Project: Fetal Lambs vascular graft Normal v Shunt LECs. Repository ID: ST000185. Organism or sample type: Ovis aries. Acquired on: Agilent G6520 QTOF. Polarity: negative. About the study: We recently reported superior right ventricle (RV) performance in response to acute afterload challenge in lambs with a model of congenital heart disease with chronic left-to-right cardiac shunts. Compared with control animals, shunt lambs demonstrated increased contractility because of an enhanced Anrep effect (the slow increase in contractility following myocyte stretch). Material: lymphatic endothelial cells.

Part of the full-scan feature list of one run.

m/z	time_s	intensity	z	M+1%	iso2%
534.063	996	9.1e2	-	-	-
715.099	996	9.1e2	-	-	-
361.071	996	8.9e2	-	-	-
384.007	996	8.1e2	-	-	-
196.873	997	1.1e3	-	-	-
353.029	997	1.0e3	-	-	-
883.000	997	9.0e2	-	-	-
512.078	998	1.1e3	-	-	-
369.033	998	9.8e2	-	-	-
143.012	998	9.4e2	-	-	-
412.820	1000	1.1e3	-	-	-
807.996	1000	1.0e3	-	-	-
280.235	1003	8.6e2	-	-	-
473.257	1003	8.2e2	-	-	-
227.200	1004	1.1e3	-	-	-
416.808	1006	9.2e2	-	-	-
276.945	1007	1.1e3	-	-	-
422.840	1007	1.1e3	-	-	-
414.812	1007	9.2e2	-	-	-
194.936	1008	1.2e3	-	-	-
412.829	1008	9.7e2	-	-	-
325.181	1009	9.6e2	-	-	-
305.216	1009	9.0e2	-	-	-
194.878	1010	1.3e3	-	-	-
424.837	1010	1.2e3	-	-	-
168.836	1010	9.4e2	-	-	-
434.870	1011	8.1e2	-	-	-
429.244	1011	8.0e2	-	-	-
155.945	1013	8.1e2	-	-	-
436.858	1014	1.1e3	-	-	-
291.199	1014	8.4e2	-	-	-
706.993	1015	1.7e3	-	-	-
414.820	1015	9.6e2	-	-	-
165.135	1016	9.2e2	-	-	-
408.861	1019	1.2e3	-	-	-
352.854	1019	8.8e2	-	-	-
581.362	1019	8.3e2	-	-	-
192.884	1021	9.6e2	-	-	-
252.911	1022	1.3e3	-	-	-
292.892	1022	1.1e3	-	-	-
232.924	1023	1.6e3	-	-	-
325.187	1023	1.0e3	-	-	-
176.045	1023	9.9e2	-	-	-
407.280	1023	8.0e2	-	-	-
234.914	1024	1.3e3	-	-	-
422.845	1024	1.2e3	-	-	-
236.007	1024	8.2e2	-	-	-
882.995	1024	8.0e2	-	-	-
312.892	1025	8.4e2	-	-	-
311.168	1025	8.3e2	-	-	-
199.170	1026	1.1e3	-	-	-
201.025	1027	1.3e3	-	-	-
265.146	1027	9.2e2	-	-	-
138.869	1027	8.6e2	-	-	-
256.898	1028	1.4e3	-	-	-
252.907	1028	1.3e3	-	-	-
424.835	1028	1.1e3	-	-	-
396.854	1028	1.0e3	-	-	-
176.931	1029	7.9e2	-	-	-
174.954	1030	1.7e3	-	-	-
449.288	1030	7.9e2	-	-	-
227.202	1032	9.7e2	-	-	-
276.948	1032	9.6e2	-	-	-
414.822	1033	1.0e3	-	-	-
291.202	1034	8.2e2	-	-	-
431.115	1035	9.3e2	-	-	-
178.865	1035	8.2e2	-	-	-
199.043	1036	1.6e3	-	-	-
379.988	1036	1.1e3	-	-	-
89.042	1036	1.0e3	-	-	-
174.017	1036	8.8e2	-	-	-
152.045	1037	1.5e3	-	-	-
198.955	1038	1.1e3	-	-	-
302.009	1038	8.0e2	-	-	-
219.017	1039	1.7e3	-	-	-
978.975	1039	9.5e2	-	-	-
456.965	1040	1.3e3	-	-	-
191.017	1040	1.3e3	-	-	-
303.003	1040	1.0e3	-	-	-
416.807	1040	9.0e2	-	-	-
222.028	1040	8.8e2	-	-	-
606.001	1041	1.6e3	1	23	-
473.268	1041	8.8e2	-	-	-
252.905	1042	1.5e3	-	-	-
227.201	1042	1.2e3	-	-	-
380.988	1042	1.1e3	-	-	-
436.864	1042	9.2e2	-	-	-
176.043	1043	9.0e2	-	-	-
90.018	1043	8.7e2	-	-	-
192.882	1044	1.1e3	-	-	-
256.234	1045	1.3e3	-	-	-
431.109	1045	8.5e2	-	-	-
192.886	1046	8.6e2	-	-	-
194.886	1047	1.5e3	-	-	-
196.879	1047	9.5e2	-	-	-
410.847	1049	1.2e3	-	-	-
414.820	1049	1.1e3	-	-	-
325.181	1049	9.7e2	-	-	-
1176.232	1050	8.4e2	-	-	-
424.835	1051	8.6e2	-	-	-
400.003	1052	1.3e3	-	-	-
725.104	1052	1.3e3	1	28	-
440.026	1053	1.7e3	1	21	-
254.902	1053	1.4e3	-	-	-
172.830	1053	1.1e3	-	-	-
436.857	1053	1.0e3	-	-	-
447.274	1055	9.0e2	-	-	-
256.237	1056	1.3e3	-	-	-
280.235	1058	8.1e2	-	-	-
196.876	1059	1.3e3	-	-	-
116.070	1059	1.2e3	-	-	-
278.939	1059	1.0e3	-	-	-
234.917	1061	1.1e3	-	-	-
276.945	1061	9.1e2	-	-	-
201.025	1062	1.4e3	-	-	-
282.252	1062	1.4e3	-	-	-
176.045	1062	9.1e2	-	-	-
352.852	1062	8.3e2	-	-	-
194.891	1064	1.4e3	-	-	-
396.858	1064	1.1e3	-	-	-
807.989	1065	1.4e3	-	-	-
311.167	1065	8.9e2	-	-	-
1031.013	1065	8.8e2	-	-	-
194.936	1066	1.7e3	-	-	-
412.829	1066	1.2e3	-	-	-
170.834	1066	1.1e3	-	-	-
173.955	1067	1.1e3	-	-	-
408.857	1068	1.1e3	-	-	-
222.030	1068	8.2e2	-	-	-
243.966	1069	8.2e2	-	-	-
474.836	1070	1.0e3	-	-	-
407.277	1071	1.0e3	-	-	-
168.837	1071	8.1e2	-	-	-
580.257	1073	9.5e2	-	-	-
882.998	1073	9.1e2	-	-	-
173.957	1074	1.2e3	-	-	-
422.841	1074	1.0e3	-	-	-
434.866	1074	9.3e2	-	-	-
408.859	1074	8.6e2	-	-	-
305.218	1075	8.4e2	-	-	-
410.849	1076	1.2e3	-	-	-
784.149	1076	1.1e3	-	-	-
199.170	1076	1.0e3	-	-	-
134.875	1077	1.0e3	-	-	-
222.027	1077	9.1e2	-	-	-
436.858	1078	1.3e3	-	-	-
155.946	1078	1.1e3	-	-	-
156.948	1078	1.0e3	-	-	-
138.939	1078	8.3e2	-	-	-
416.265	1078	8.1e2	-	-	-
265.148	1079	1.2e3	-	-	-
311.170	1080	9.7e2	-	-	-
438.854	1081	1.2e3	-	-	-
256.236	1081	1.1e3	-	-	-
396.856	1082	1.6e3	-	-	-
171.138	1082	1.5e3	-	-	-
407.279	1082	1.1e3	-	-	-
352.853	1082	9.3e2	-	-	-
396.861	1083	1.4e3	1	35	-
252.903	1083	1.1e3	-	-	-
362.052	1084	1.4e3	-	-	-
291.203	1084	8.3e2	-	-	-
474.842	1085	1.6e3	-	-	-
325.182	1085	8.9e2	-	-	-
301.005	1086	1.1e3	-	-	-
115.076	1086	9.2e2	-	-	-
316.972	1087	1.2e3	-	-	-
177.039	1087	9.5e2	-	-	-
318.980	1087	8.4e2	-	-	-
551.045	1088	8.8e2	-	-	-
180.861	1088	7.9e2	-	-	-
194.881	1089	1.3e3	-	-	-
194.939	1089	1.2e3	-	-	-
396.217	1089	9.6e2	-	-	-
312.971	1090	1.0e3	-	-	-
374.972	1092	9.7e2	-	-	-
244.969	1093	1.6e3	-	-	-
174.011	1093	1.2e3	-	-	-
227.203	1093	8.4e2	-	-	-
391.033	1095	1.2e3	-	-	-
116.072	1095	9.4e2	-	-	-
424.838	1096	1.1e3	-	-	-
194.989	1096	1.0e3	-	-	-
232.927	1097	1.2e3	-	-	-
438.852	1097	1.0e3	-	-	-
250.017	1098	8.2e2	-	-	-
371.974	1099	1.3e3	-	-	-
85.030	1099	1.3e3	-	-	-
410.852	1099	1.1e3	-	-	-
663.979	1101	1.5e3	-	-	-
237.002	1102	1.0e3	-	-	-
196.875	1102	9.1e2	-	-	-
642.003	1103	1.1e3	-	-	-
276.944	1104	1.1e3	-	-	-
301.006	1104	9.9e2	-	-	-
414.816	1105	1.2e3	-	-	-
474.841	1105	1.1e3	-	-	-
250.022	1105	8.6e2	-	-	-
192.885	1106	1.1e3	-	-	-
234.916	1106	8.9e2	-	-	-
410.845	1107	1.0e3	-	-	-
450.942	1107	8.9e2	-	-	-
440.850	1108	8.0e2	-	-	-
706.992	1109	1.6e3	-	-	-
252.904	1109	1.2e3	-	-	-
174.953	1109	1.2e3	-	-	-
301.001	1109	9.2e2	-	-	-
174.956	1110	1.1e3	-	-	-
304.922	1110	1.0e3	-	-	-
434.871	1110	8.9e2	-	-	-
418.914	1111	1.7e3	-	-	-
288.959	1112	1.6e3	-	-	-
199.172	1112	9.2e2	-	-	-
282.249	1113	1.2e3	-	-	-
116.025	1113	1.1e3	-	-	-
278.941	1113	8.3e2	-	-	-
194.889	1114	1.5e3	-	-	-
262.948	1114	8.6e2	-	-	-
412.828	1115	1.2e3	-	-	-
161.005	1115	8.4e2	-	-	-
168.836	1117	9.9e2	-	-	-
143.108	1118	1.5e3	-	-	-
198.959	1118	9.9e2	-	-	-
581.363	1118	8.4e2	-	-	-
173.957	1119	1.4e3	-	-	-
196.976	1119	1.2e3	-	-	-
265.148	1121	1.1e3	-	-	-
278.944	1121	1.1e3	-	-	-
473.267	1121	8.2e2	-	-	-
416.266	1122	8.2e2	-	-	-
171.137	1123	1.4e3	-	-	-
196.880	1124	1.2e3	-	-	-
166.975	1125	1.5e3	-	-	-
156.948	1125	9.1e2	-	-	-
1176.233	1125	8.3e2	-	-	-
201.024	1126	1.3e3	1	25	-
156.946	1126	8.1e2	-	-	-
174.952	1127	1.7e3	-	-	-
378.991	1127	1.5e3	-	-	-
410.848	1127	1.3e3	-	-	-
256.897	1127	1.1e3	-	-	-
496.888	1127	1.0e3	-	-	-
474.845	1127	9.9e2	-	-	-
463.977	1127	9.8e2	-	-	-
469.984	1127	9.2e2	-	-	-
422.841	1128	8.3e2	-	-	-
291.198	1128	8.2e2	-	-	-
294.995	1128	8.2e2	-	-	-
346.053	1129	1.2e3	-	-	-
134.873	1129	9.8e2	-	-	-
194.887	1130	1.5e3	-	-	-
436.051	1130	1.0e3	-	-	-
264.030	1130	9.8e2	-	-	-
199.169	1130	9.8e2	-	-	-
158.923	1132	1.4e3	-	-	-
194.934	1132	1.4e3	-	-	-
469.975	1133	8.2e2	-	-	-
301.002	1134	1.1e3	-	-	-
396.215	1134	8.3e2	-	-	-
456.832	1135	8.5e2	-	-	-
534.807	1136	1.1e3	1	49	-
276.946	1137	1.2e3	-	-	-
587.975	1137	1.1e3	-	-	-
475.843	1137	9.6e2	-	-	-
516.019	1138	1.7e3	-	-	-
352.852	1138	1.1e3	-	-	-
278.942	1138	9.5e2	-	-	-
445.186	1138	9.4e2	-	-	-
549.940	1138	9.1e2	-	-	-
199.172	1140	1.3e3	-	-	-
410.853	1140	1.1e3	-	-	-
305.219	1140	8.3e2	-	-	-
252.909	1142	1.5e3	-	-	-
173.960	1142	1.1e3	-	-	-
275.016	1142	1.1e3	-	-	-
424.839	1142	9.4e2	-	-	-
434.871	1142	9.1e2	-	-	-
537.993	1142	7.9e2	-	-	-
382.896	1143	1.1e3	-	-	-
252.904	1144	1.3e3	-	-	-
436.859	1144	1.2e3	-	-	-
549.945	1144	1.0e3	-	-	-
265.035	1144	8.1e2	-	-	-
227.204	1144	8.1e2	-	-	-
222.027	1145	9.2e2	-	-	-
416.809	1145	9.0e2	-	-	-
256.898	1146	1.3e3	-	-	-
245.954	1146	9.1e2	-	-	-
256.236	1147	1.2e3	-	-	-
209.005	1147	9.7e2	-	-	-
422.848	1147	9.2e2	-	-	-
161.003	1147	8.3e2	-	-	-
251.016	1148	9.6e2	-	-	-
216.924	1148	9.0e2	-	-	-
223.024	1148	8.4e2	-	-	-
243.966	1148	8.0e2	-	-	-
410.848	1149	1.3e3	-	-	-
158.921	1150	8.6e2	-	-	-
194.890	1151	1.5e3	-	-	-
194.934	1151	1.4e3	-	-	-
438.854	1151	1.2e3	-	-	-
580.255	1151	8.9e2	-	-	-
280.234	1151	8.1e2	-	-	-
706.994	1152	1.6e3	-	-	-
122.968	1152	1.3e3	-	-	-
291.199	1152	1.1e3	-	-	-
176.044	1152	9.4e2	-	-	-
223.020	1152	8.1e2	-	-	-
143.107	1153	1.5e3	-	-	-
196.878	1153	1.3e3	-	-	-
134.875	1153	7.9e2	-	-	-
440.852	1155	1.1e3	-	-	-
325.183	1155	1.0e3	-	-	-
350.846	1155	8.6e2	-	-	-
233.046	1156	8.2e2	-	-	-
426.832	1159	8.5e2	-	-	-
410.852	1161	1.1e3	-	-	-
199.168	1161	8.7e2	-	-	-
173.956	1162	1.5e3	-	-	-
222.025	1162	9.2e2	-	-	-
282.251	1163	1.3e3	-	-	-
424.835	1163	1.1e3	-	-	-
396.218	1163	9.1e2	-	-	-
473.267	1164	9.5e2	-	-	-
398.860	1164	9.1e2	-	-	-
138.940	1164	8.8e2	-	-	-
174.956	1166	1.4e3	-	-	-
209.003	1166	9.1e2	-	-	-
234.918	1166	8.9e2	-	-	-
235.180	1168	8.3e2	-	-	-
398.851	1169	8.2e2	-	-	-
284.266	1169	8.2e2	-	-	-
265.145	1170	1.1e3	-	-	-
199.171	1171	1.0e3	-	-	-
416.807	1171	8.7e2	-	-	-
265.038	1171	8.7e2	-	-	-
358.873	1171	8.0e2	-	-	-
286.908	1173	8.1e2	-	-	-
305.216	1175	8.2e2	-	-	-
436.859	1176	1.2e3	-	-	-
473.846	1177	1.2e3	-	-	-
171.136	1177	1.2e3	-	-	-
407.278	1177	1.1e3	-	-	-
378.994	1177	8.9e2	-	-	-
171.138	1178	1.2e3	-	-	-
464.992	1178	1.2e3	-	-	-
485.977	1178	9.2e2	-	-	-
370.868	1178	8.1e2	-	-	-
335.900	1179	1.0e3	-	-	-
176.928	1180	9.4e2	-	-	-
338.895	1181	8.3e2	-	-	-
519.993	1182	1.5e3	-	-	-
201.025	1182	1.4e3	-	-	-
158.922	1182	9.4e2	-	-	-
479.968	1183	1.0e3	-	-	-
265.148	1183	1.0e3	-	-	-
410.851	1184	1.1e3	-	-	-
156.949	1184	1.1e3	-	-	-
280.941	1184	8.4e2	-	-	-
436.857	1185	1.6e3	-	-	-
233.038	1185	8.1e2	-	-	-
311.167	1185	8.0e2	-	-	-
414.853	1186	1.3e3	-	-	-
398.950	1187	1.5e3	-	-	-
276.945	1187	1.5e3	-	-	-
438.855	1187	1.3e3	-	-	-
252.904	1187	1.3e3	-	-	-
256.233	1187	1.1e3	-	-	-
129.092	1187	8.8e2	-	-	-
410.855	1188	1.2e3	-	-	-
199.170	1188	9.4e2	-	-	-
300.999	1188	9.4e2	-	-	-
424.839	1189	9.8e2	-	-	-
243.970	1189	8.2e2	-	-	-
544.957	1190	1.3e3	-	-	-
186.975	1190	8.7e2	-	-	-
440.859	1193	1.5e3	-	-	-
156.947	1193	1.2e3	-	-	-
250.019	1193	8.6e2	-	-	-
545.961	1193	7.9e2	-	-	-
405.053	1194	1.4e3	-	-	-
565.940	1194	9.0e2	-	-	-
673.066	1194	8.0e2	-	-	-
234.915	1195	1.3e3	-	-	-
223.022	1195	1.3e3	-	-	-
728.151	1195	1.1e3	1	31	-
378.990	1195	9.6e2	-	-	-
265.036	1196	9.4e2	-	-	-
115.076	1196	9.3e2	-	-	-
426.018	1196	9.0e2	-	-	-
453.535	1196	8.0e2	-	-	-
846.070	1197	1.2e3	-	-	-
522.986	1197	1.2e3	-	-	-
852.078	1197	9.9e2	-	-	-
472.528	1198	8.5e2	-	-	-
282.251	1201	1.5e3	-	-	-
476.840	1201	1.3e3	-	-	-
434.876	1201	8.2e2	-	-	-
414.856	1202	1.6e3	-	-	-
410.847	1202	1.2e3	-	-	-
